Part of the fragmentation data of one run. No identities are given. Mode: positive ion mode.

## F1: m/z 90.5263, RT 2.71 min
56.965,1.00
79.018,0.11
70.013,0.04

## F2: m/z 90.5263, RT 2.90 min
56.965,1.00
79.018,0.12
70.013,0.03

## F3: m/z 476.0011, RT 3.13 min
278.037,1.00
98.976,0.77
56.965,0.74
260.026,0.59
202.021,0.53
116.986,0.33
185.990,0.26
396.055,0.17
234.002,0.17
244.031,0.17
252.003,0.14
97.968,0.13
220.031,0.12
294.013,0.12
88.937,0.12
134.996,0.11
118.948,0.11
84.960,0.10

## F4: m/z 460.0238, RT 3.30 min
262.059,1.00
204.054,0.63
218.028,0.44
186.043,0.33
380.081,0.22
119.019,0.18
131.019,0.16
140.056,0.16
236.026,0.11
101.009,0.11
220.049,0.10
158.066,0.10
217.038,0.10
364.091,0.10
244.048,0.10
278.036,0.08
362.057,0.08
260.026,0.08

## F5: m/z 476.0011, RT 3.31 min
278.037,1.00
98.976,0.81
56.965,0.79
260.026,0.56
202.021,0.52
116.986,0.32
185.989,0.24
244.031,0.19
396.055,0.17
88.937,0.15
234.002,0.15
220.031,0.14
252.003,0.13
97.968,0.11
118.948,0.10
134.996,0.09
204.000,0.09
294.014,0.08

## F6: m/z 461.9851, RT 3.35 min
264.021,1.00
56.965,0.99
98.976,0.94
188.005,0.82
116.986,0.38
246.010,0.33
134.979,0.32
237.988,0.31
206.015,0.28
230.015,0.25
279.998,0.22
382.038,0.20
264.056,0.18
261.987,0.15
173.989,0.13
88.937,0.12
155.979,0.12
262.059,0.12

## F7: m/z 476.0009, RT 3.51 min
278.037,1.00
98.976,0.86
56.965,0.84
260.026,0.62
202.021,0.54
116.986,0.37
185.989,0.26
244.031,0.23
88.937,0.18
234.002,0.15
220.031,0.15
396.055,0.15
97.968,0.14
252.003,0.13
118.948,0.12
294.014,0.10
276.003,0.10
84.960,0.10

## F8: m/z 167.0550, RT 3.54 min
84.960,1.00
167.055,0.17
102.971,0.14
151.024,0.09
56.965,0.08
149.045,0.05
120.981,0.03
143.997,0.03

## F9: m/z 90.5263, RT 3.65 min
56.965,1.00
79.018,0.12
70.013,0.05
72.938,0.03

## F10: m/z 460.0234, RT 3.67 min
262.059,1.00
204.054,0.57
218.028,0.46
186.043,0.33
380.081,0.25
140.056,0.20
131.019,0.18
119.019,0.14
158.066,0.13
236.026,0.12
244.048,0.12
101.009,0.12
346.080,0.11
217.038,0.11
364.091,0.09
220.049,0.08
278.036,0.08
260.025,0.07

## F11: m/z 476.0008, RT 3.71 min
278.036,1.00
56.965,0.75
98.976,0.74
260.026,0.56
202.021,0.48
116.986,0.34
185.989,0.25
244.031,0.20
88.937,0.16
220.031,0.14
252.003,0.13
234.002,0.12
118.948,0.11
396.055,0.11
97.968,0.10
84.960,0.09
276.003,0.09
294.014,0.08

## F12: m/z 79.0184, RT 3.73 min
56.965,1.00
67.510,0.29
79.022,0.16
63.998,0.12
58.505,0.08
76.516,0.05
61.011,0.04
77.039,0.03

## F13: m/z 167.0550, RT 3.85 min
84.960,1.00
167.055,0.13
102.971,0.12
151.024,0.07
56.965,0.07
149.045,0.04
143.997,0.03

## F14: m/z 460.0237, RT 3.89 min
262.059,1.00
204.054,0.47
218.028,0.40
186.043,0.28
380.081,0.24
119.019,0.15
244.048,0.14
236.026,0.14
101.009,0.13
220.049,0.12
364.090,0.12
278.036,0.11
362.057,0.11
217.038,0.11
256.048,0.10
140.056,0.10
158.066,0.09
131.019,0.09

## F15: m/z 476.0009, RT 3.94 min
278.036,1.00
98.976,0.92
56.965,0.88
260.026,0.66
202.021,0.49
116.986,0.31
185.989,0.25
244.031,0.22
97.968,0.16
220.031,0.15
88.937,0.14
396.054,0.12
234.002,0.12
252.003,0.12
204.000,0.10
118.947,0.10
84.960,0.09
233.993,0.09

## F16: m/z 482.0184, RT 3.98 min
142.938,1.00
240.010,0.31
199.038,0.19
104.993,0.18
55.055,0.17
241.011,0.17
382.056,0.15
144.991,0.10
71.991,0.09
337.977,0.07
282.988,0.06
194.022,0.05
181.027,0.05
238.014,0.05
120.970,0.05
114.037,0.05
76.022,0.05
208.038,0.05

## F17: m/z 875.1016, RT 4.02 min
196.046,1.00
132.048,0.86
71.991,0.42
87.027,0.31
128.053,0.15
61.011,0.12
130.032,0.10
85.011,0.09
114.037,0.06
103.058,0.06
129.061,0.06
89.042,0.05
85.029,0.05
102.037,0.05
98.060,0.04
129.037,0.03
101.042,0.02
78.968,0.02

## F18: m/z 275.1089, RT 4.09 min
174.991,1.00
275.110,0.59
193.002,0.53
56.965,0.48
110.976,0.39
128.986,0.32
156.981,0.19
146.996,0.10

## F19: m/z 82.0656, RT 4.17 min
53.003,1.00
71.030,0.51
53.998,0.15
82.066,0.14
67.990,0.13
62.024,0.11
55.018,0.05
52.019,0.05
55.055,0.04
54.035,0.03
71.004,0.03
78.009,0.03
68.997,0.03

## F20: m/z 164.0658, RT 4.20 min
122.019,1.00
97.008,0.14
100.025,0.12
78.998,0.08
60.987,0.07
118.035,0.06
99.004,0.04
56.965,0.03
104.009,0.03

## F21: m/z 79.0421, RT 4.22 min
56.965,1.00
53.003,0.69
67.510,0.40
63.998,0.29
79.042,0.27
53.998,0.14
61.011,0.13
64.162,0.07
53.673,0.06
61.040,0.06
55.768,0.06
75.301,0.06
64.964,0.05
54.115,0.05
60.310,0.05

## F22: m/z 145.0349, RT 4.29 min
122.019,1.00
93.037,0.39
97.008,0.31
75.027,0.21
78.998,0.17
60.987,0.10
121.966,0.09
62.930,0.08
84.960,0.05
99.004,0.04
99.044,0.04
86.060,0.04
104.009,0.03
85.029,0.02

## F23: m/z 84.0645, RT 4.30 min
53.003,1.00
67.990,0.18
53.998,0.14
56.050,0.08
78.009,0.04
52.019,0.03
54.011,0.03

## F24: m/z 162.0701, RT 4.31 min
84.960,1.00
120.024,0.53
97.008,0.51
139.034,0.19
78.998,0.17
102.971,0.15
99.004,0.11
81.001,0.09
56.965,0.08
60.987,0.07
143.997,0.06
120.981,0.04
55.055,0.04
102.013,0.04
62.991,0.04
125.986,0.03
82.066,0.02
137.039,0.02

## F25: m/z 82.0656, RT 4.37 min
53.003,1.00
67.990,0.20
71.030,0.13
82.066,0.11
53.998,0.11
57.006,0.05
68.941,0.05
54.011,0.04

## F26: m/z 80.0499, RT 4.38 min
80.050,1.00
53.003,0.56
67.990,0.12
53.998,0.08
78.009,0.04
54.944,0.03
66.010,0.03

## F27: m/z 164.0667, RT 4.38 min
122.019,1.00
97.008,0.16
146.060,0.10
100.025,0.10
78.998,0.09
60.987,0.07
99.004,0.05
91.055,0.04
164.070,0.04
118.035,0.04
143.019,0.04
155.019,0.03
119.019,0.03
118.065,0.03
104.009,0.02
103.055,0.02
161.029,0.02
117.058,0.02

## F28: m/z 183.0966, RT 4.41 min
113.964,1.00
56.943,0.62
72.938,0.37
131.974,0.27
99.004,0.22
141.959,0.18
159.969,0.15
90.948,0.10
97.969,0.05
55.935,0.04
74.953,0.03
118.943,0.03
97.008,0.02
78.998,0.02

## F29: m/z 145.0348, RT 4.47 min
122.019,1.00
93.037,0.35
97.008,0.34
75.027,0.18
78.998,0.16
121.966,0.12
60.987,0.10
62.930,0.09
86.061,0.04
99.004,0.04
84.960,0.03
104.009,0.03
145.035,0.02
99.044,0.02

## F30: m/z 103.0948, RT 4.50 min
60.045,1.00
61.040,0.35
100.025,0.18
71.030,0.12
82.014,0.10
80.035,0.09
53.003,0.05
58.961,0.05
95.050,0.04
77.039,0.03
86.024,0.02
54.006,0.02
56.965,0.02

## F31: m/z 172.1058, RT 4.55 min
126.101,1.00
109.075,0.22
98.976,0.22
116.986,0.10
158.996,0.09
56.965,0.06
140.041,0.05
149.046,0.04
99.090,0.04
172.106,0.03
152.986,0.03
134.996,0.03
128.986,0.02
137.069,0.02
110.976,0.02

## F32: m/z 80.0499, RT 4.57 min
80.050,1.00
53.003,0.52
67.990,0.16
63.000,0.08
53.998,0.06

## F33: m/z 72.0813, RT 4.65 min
72.081,1.00
55.055,0.53
57.058,0.21
55.019,0.02
53.039,0.02
56.050,0.01

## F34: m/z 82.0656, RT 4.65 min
53.003,1.00
71.030,0.29
67.990,0.24
53.998,0.17
82.066,0.11
57.954,0.05

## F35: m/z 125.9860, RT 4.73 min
109.075,1.00
84.960,0.43
99.090,0.14
97.075,0.11
56.965,0.10
100.066,0.06
84.056,0.05
102.971,0.05
85.051,0.05
99.063,0.04
108.045,0.04
101.070,0.03
124.085,0.03
56.050,0.02
98.087,0.02

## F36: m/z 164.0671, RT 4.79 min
122.019,1.00
100.025,0.35
118.035,0.17
97.008,0.15
78.998,0.09
60.987,0.06
82.014,0.05
99.004,0.05
117.978,0.03
104.009,0.03
141.051,0.02
145.035,0.02
136.045,0.02
123.040,0.02
140.030,0.02

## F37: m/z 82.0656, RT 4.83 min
53.003,1.00
71.030,0.28
82.066,0.16
53.998,0.14
67.990,0.08
55.019,0.05
67.042,0.04
62.024,0.04
52.923,0.03
55.055,0.03
67.078,0.03
52.005,0.03
54.011,0.03

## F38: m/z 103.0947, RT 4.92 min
60.045,1.00
100.025,0.52
80.035,0.40
61.040,0.34
82.014,0.26
71.030,0.17
58.961,0.05
101.025,0.02
56.965,0.02

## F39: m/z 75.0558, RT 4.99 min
75.056,1.00
58.029,0.40
57.045,0.27

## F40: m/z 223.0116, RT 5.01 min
176.980,1.00
146.060,0.61
199.996,0.35
133.052,0.17
194.991,0.14
158.970,0.13
190.032,0.10
174.985,0.09
118.065,0.08
171.055,0.07
172.063,0.07
189.024,0.06
149.023,0.05
209.011,0.04
91.055,0.04
206.050,0.03
117.057,0.03
56.965,0.03

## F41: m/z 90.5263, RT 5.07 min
56.965,1.00
67.510,0.34
58.505,0.16
76.516,0.07
54.458,0.05
51.206,0.05
57.022,0.05
58.725,0.05
83.563,0.05
79.019,0.05
74.786,0.04

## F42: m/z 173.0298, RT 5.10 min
122.019,1.00
150.014,0.83
99.004,0.49
132.004,0.18
97.008,0.13
78.998,0.09
80.993,0.07
60.987,0.07
90.904,0.05
104.009,0.05
149.940,0.04
131.974,0.04
173.030,0.03
145.035,0.02
93.037,0.02

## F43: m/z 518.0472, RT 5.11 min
302.073,1.00
56.965,0.88
244.068,0.66
320.083,0.42
98.976,0.34
116.986,0.17
84.960,0.16
262.078,0.14
286.078,0.14
118.948,0.13
88.937,0.12
228.036,0.12
294.050,0.08
276.040,0.07
102.953,0.07
120.963,0.06
210.026,0.06
226.057,0.06

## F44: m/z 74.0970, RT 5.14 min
74.097,1.00
56.050,0.23
57.034,0.09
57.071,0.07

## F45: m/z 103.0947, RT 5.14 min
60.045,1.00
100.025,0.70
80.035,0.40
61.040,0.33
82.014,0.25
71.030,0.19
58.961,0.03
101.026,0.03

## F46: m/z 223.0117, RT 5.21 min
176.980,1.00
199.996,0.38
146.060,0.35
182.052,0.14
194.991,0.13
133.052,0.11
56.965,0.11
98.976,0.11
191.057,0.09
158.970,0.09
174.985,0.08
158.996,0.07
55.055,0.05
190.032,0.05
177.007,0.05
118.065,0.05
116.986,0.04
172.063,0.04

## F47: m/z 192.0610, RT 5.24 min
128.019,1.00
100.025,0.35
169.035,0.26
86.993,0.26
105.003,0.24
146.030,0.19
68.983,0.18
82.014,0.14
118.035,0.12
123.964,0.09
110.009,0.09
151.024,0.09
99.004,0.06
150.066,0.05
151.035,0.05
133.065,0.05
123.014,0.04
150.077,0.03

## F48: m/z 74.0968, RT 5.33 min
74.097,1.00
56.050,0.22
57.070,0.07
57.034,0.07

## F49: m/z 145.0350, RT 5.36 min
122.019,1.00
97.008,0.23
78.998,0.17
60.987,0.15
93.037,0.11
121.966,0.11
62.930,0.09
75.027,0.08
99.004,0.04
145.035,0.03
104.009,0.03

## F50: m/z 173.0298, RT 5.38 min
122.019,1.00
150.014,0.85
99.004,0.50
132.004,0.20
97.008,0.13
78.998,0.11
60.987,0.07
80.993,0.07
90.904,0.04
173.030,0.04
104.009,0.04
149.940,0.03
145.035,0.03
131.974,0.02
93.037,0.02
81.070,0.02

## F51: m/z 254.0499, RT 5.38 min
163.045,1.00
145.034,0.90
231.035,0.58
119.019,0.34
58.998,0.26
77.009,0.19
168.050,0.09
137.029,0.09
101.009,0.08
249.045,0.05
186.061,0.05
181.056,0.05
254.051,0.04
84.960,0.04
218.218,0.04
163.008,0.03
197.963,0.03
117.040,0.03

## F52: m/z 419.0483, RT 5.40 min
56.965,1.00
161.012,0.58
203.022,0.55
98.976,0.47
116.986,0.47
247.012,0.47
143.001,0.26
134.996,0.23
179.023,0.19
221.033,0.18
229.001,0.12
149.023,0.10
185.012,0.07
71.086,0.05
57.071,0.03
184.028,0.03
226.038,0.03
158.012,0.03

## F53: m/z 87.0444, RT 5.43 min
87.045,1.00
70.066,0.09
69.045,0.09
72.003,0.05
75.045,0.03
54.057,0.02

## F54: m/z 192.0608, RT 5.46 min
128.019,1.00
100.025,0.49
86.993,0.36
105.003,0.31
169.034,0.24
68.983,0.24
82.014,0.17
146.030,0.17
110.009,0.10
123.964,0.09
118.035,0.08
151.024,0.08
146.060,0.07
151.035,0.06
123.014,0.05
140.030,0.04
171.031,0.04
64.928,0.04

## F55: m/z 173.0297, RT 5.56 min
122.019,1.00
150.014,0.91
99.004,0.53
132.004,0.19
97.008,0.13
78.998,0.09
60.987,0.08
80.993,0.08
173.030,0.05
90.904,0.05
104.009,0.05
131.974,0.03
145.035,0.03
93.037,0.02
149.940,0.02

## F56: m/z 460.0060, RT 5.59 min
98.976,1.00
116.986,0.45
332.962,0.24
56.965,0.22
262.042,0.18
158.996,0.14
134.996,0.12
177.007,0.10
228.036,0.07
244.031,0.06
253.005,0.04
280.052,0.03
314.951,0.03
128.986,0.03
192.984,0.03
174.974,0.03
219.017,0.02
350.972,0.02

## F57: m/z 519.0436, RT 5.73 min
98.976,1.00
116.986,0.43
332.962,0.28
56.965,0.21
158.996,0.13
262.042,0.12
134.996,0.11
228.036,0.08
177.007,0.06
244.031,0.04
314.951,0.04
174.973,0.03
350.972,0.03
192.984,0.03
280.052,0.03
320.029,0.03
355.977,0.03
110.976,0.03

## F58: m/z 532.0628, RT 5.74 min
56.965,1.00
316.088,0.94
258.083,0.76
98.976,0.32
334.099,0.28
276.094,0.15
88.937,0.15
242.052,0.13
118.948,0.12
102.953,0.12
84.960,0.12
116.986,0.11
300.093,0.10
240.073,0.08
224.041,0.07
452.116,0.07
308.066,0.07
290.054,0.06

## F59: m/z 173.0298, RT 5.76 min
122.019,1.00
150.014,0.88
99.004,0.51
132.004,0.19
97.008,0.13
78.998,0.08
60.987,0.07
80.993,0.07
173.030,0.04
104.009,0.04
145.035,0.04
132.048,0.03
93.037,0.03

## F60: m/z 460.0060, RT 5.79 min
98.976,1.00
116.986,0.39
56.965,0.21
332.961,0.19
262.042,0.13
158.996,0.12
134.996,0.09
177.007,0.07
228.036,0.05
244.031,0.04
253.005,0.04
314.951,0.03
192.984,0.02
350.973,0.02
140.002,0.02
174.973,0.02
219.018,0.02
128.986,0.02

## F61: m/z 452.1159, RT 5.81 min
256.076,1.00
290.064,0.72
452.117,0.46
56.965,0.29
258.083,0.25
216.797,0.08
240.082,0.07
216.805,0.07
316.089,0.06
276.094,0.06
98.976,0.05
84.960,0.05
180.962,0.04
229.001,0.04
288.034,0.04
345.338,0.04
187.797,0.04
155.100,0.04

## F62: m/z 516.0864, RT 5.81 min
292.088,1.00
260.116,0.90
242.106,0.73
274.090,0.64
300.111,0.58
196.118,0.54
436.143,0.52
194.102,0.35
240.102,0.35
318.121,0.28
180.087,0.25
312.111,0.23
256.080,0.21
216.144,0.18
316.088,0.15
274.078,0.15
276.111,0.14
170.102,0.11

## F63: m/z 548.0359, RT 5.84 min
288.017,1.00
306.027,0.67
274.055,0.64
224.019,0.54
88.915,0.38
290.032,0.36
242.030,0.35
226.034,0.30
55.935,0.28
72.938,0.25
210.057,0.19
90.948,0.18
216.220,0.17
165.971,0.16
112.956,0.16
210.021,0.15
70.958,0.14
113.964,0.13

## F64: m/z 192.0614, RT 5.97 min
146.060,1.00
128.019,0.44
100.025,0.21
105.004,0.16
86.993,0.14
128.050,0.14
169.034,0.12
68.983,0.10
146.030,0.09
82.014,0.07
132.044,0.06
118.035,0.05
174.055,0.04
110.009,0.04
151.035,0.04
151.024,0.04
123.964,0.04
118.065,0.03

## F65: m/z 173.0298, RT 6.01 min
122.019,1.00
150.014,0.84
99.004,0.49
133.052,0.29
132.004,0.19
80.993,0.12
97.008,0.11
78.998,0.10
60.987,0.09
146.060,0.06
104.009,0.06
90.904,0.05
173.030,0.05
56.965,0.04
118.065,0.04
145.035,0.04
105.058,0.03
149.940,0.02

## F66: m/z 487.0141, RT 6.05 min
130.065,1.00
98.976,0.39
116.986,0.17
342.973,0.17
56.965,0.14
332.961,0.07
97.938,0.06
231.044,0.06
289.049,0.04
158.997,0.03
103.054,0.03
213.033,0.03
134.996,0.03
305.027,0.03
271.039,0.02
316.984,0.02
177.007,0.02
360.983,0.02

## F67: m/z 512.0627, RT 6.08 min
130.065,1.00
119.019,0.12
143.019,0.11
158.996,0.10
101.009,0.10
316.984,0.06
161.029,0.06
134.996,0.06
116.986,0.06
282.996,0.04
230.066,0.04
221.050,0.03
301.007,0.03
155.019,0.03
188.056,0.03
103.055,0.03
203.040,0.03
257.077,0.02

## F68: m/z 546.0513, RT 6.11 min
130.065,1.00
98.976,0.41
342.972,0.20
116.986,0.19
56.965,0.15
332.962,0.08
97.938,0.08
305.026,0.06
158.996,0.05
231.044,0.04
316.984,0.04
213.033,0.04
134.997,0.04
103.055,0.04
289.049,0.04
360.983,0.04
219.017,0.03
217.215,0.03

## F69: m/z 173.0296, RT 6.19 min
122.019,1.00
150.014,0.84
99.004,0.49
173.029,0.24
132.004,0.19
97.008,0.14
78.998,0.09
80.993,0.08
60.987,0.08
129.057,0.07
104.009,0.04
145.035,0.04
161.047,0.03
90.904,0.02
156.068,0.02
131.974,0.02

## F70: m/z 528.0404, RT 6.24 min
130.065,1.00
98.976,0.46
342.972,0.23
116.986,0.17
56.965,0.14
332.962,0.10
216.276,0.10
134.996,0.05
97.938,0.05
213.033,0.04
305.027,0.04
172.942,0.04
158.996,0.03
324.963,0.03
231.043,0.03
289.049,0.03
103.054,0.03
253.005,0.03

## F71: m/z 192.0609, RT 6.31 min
128.019,1.00
100.025,0.42
86.993,0.30
105.004,0.29
68.983,0.23
169.034,0.20
146.030,0.15
82.014,0.13
110.009,0.10
118.035,0.09
151.035,0.08
151.024,0.06
123.964,0.06
170.034,0.03
56.965,0.03
64.928,0.03
169.029,0.03
117.966,0.03

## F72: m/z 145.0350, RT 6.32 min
122.019,1.00
97.008,0.23
121.966,0.20
78.997,0.18
62.930,0.18
60.987,0.18
93.037,0.07
75.027,0.05
145.035,0.05
99.004,0.04
104.009,0.03
80.993,0.02
140.030,0.02
117.057,0.02

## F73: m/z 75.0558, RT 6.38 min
75.056,1.00
58.029,0.37
57.045,0.24

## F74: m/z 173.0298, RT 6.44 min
122.019,1.00
150.014,0.82
99.004,0.45
132.004,0.18
97.008,0.10
80.993,0.08
60.987,0.08
78.998,0.08
104.009,0.06
173.030,0.05
145.035,0.04
90.904,0.03

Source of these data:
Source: Arabidopsis thaliana
Acquired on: Q Exactive
Sample: extract: methanol-water (1:1); method: C18 reverse phase, positive ESI, Q Exactive; treatment: wounding; genotype: wild type (Col); time: 0 h after wounding; setting: ambient light; material: leaves
Title: Athaliana WT mutant 0-6h positive mode
